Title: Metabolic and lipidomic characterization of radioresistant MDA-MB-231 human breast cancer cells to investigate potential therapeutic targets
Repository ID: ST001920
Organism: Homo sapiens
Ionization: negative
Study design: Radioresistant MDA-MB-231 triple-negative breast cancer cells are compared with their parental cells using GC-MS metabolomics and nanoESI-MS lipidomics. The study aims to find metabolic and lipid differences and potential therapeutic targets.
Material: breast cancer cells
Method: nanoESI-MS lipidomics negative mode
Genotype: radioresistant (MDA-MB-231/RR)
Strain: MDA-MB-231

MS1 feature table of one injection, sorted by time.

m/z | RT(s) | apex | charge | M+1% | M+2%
790.6 | 59 | 4.6e3 | 1 | 52 | -
617.0 | 59 | 3.8e3 | - | - | -
1040.5 | 59 | 3.2e3 | - | - | -
886.7 | 59 | 6.7e3 | 1 | 89 | -
790.4 | 59 | 5.3e3 | 1 | 45 | -
538.4 | 59 | 4.9e3 | - | - | -
863.7 | 59 | 4.8e3 | - | - | -
883.6 | 59 | 4.2e3 | - | - | -
599.6 | 59 | 4.1e3 | - | - | -
552.3 | 59 | 3.8e3 | - | - | -
758.9 | 59 | 3.8e3 | - | - | -
1064.7 | 59 | 2.8e3 | - | - | -
631.4 | 59 | 2.7e3 | - | - | -
597.2 | 59 | 5.2e3 | - | - | -
556.7 | 59 | 4.5e3 | - | - | -
617.3 | 59 | 3.9e3 | - | - | -
552.1 | 59 | 3.9e3 | - | - | -
1068.4 | 59 | 3.6e3 | - | - | -
534.0 | 59 | 3.2e3 | - | - | -
1042.7 | 59 | 2.8e3 | - | - | -
866.5 | 59 | 2.7e3 | - | - | -
808.7 | 59 | 6.6e3 | - | - | -
558.3 | 59 | 4.3e3 | - | - | -
834.4 | 59 | 4.0e3 | - | - | -
835.6 | 59 | 3.9e3 | - | - | -
810.1 | 59 | 3.9e3 | - | - | -
762.3 | 59 | 3.5e3 | - | - | -
1062.8 | 59 | 3.3e3 | - | - | -
746.6 | 59 | 3.1e3 | - | - | -
863.3 | 59 | 3.1e3 | - | - | -
1059.3 | 59 | 2.9e3 | - | - | -
639.0 | 59 | 2.9e3 | - | - | -
1086.8 | 59 | 2.7e3 | - | - | -
582.3 | 59 | 6.4e3 | - | - | -
593.4 | 59 | 4.9e3 | - | - | -
836.5 | 59 | 4.0e3 | 1 | 77 | -
1039.5 | 59 | 3.7e3 | - | - | -
776.6 | 59 | 3.6e3 | 1 | 46 | -
642.3 | 59 | 3.2e3 | - | - | -
888.6 | 59 | 3.0e3 | - | - | -
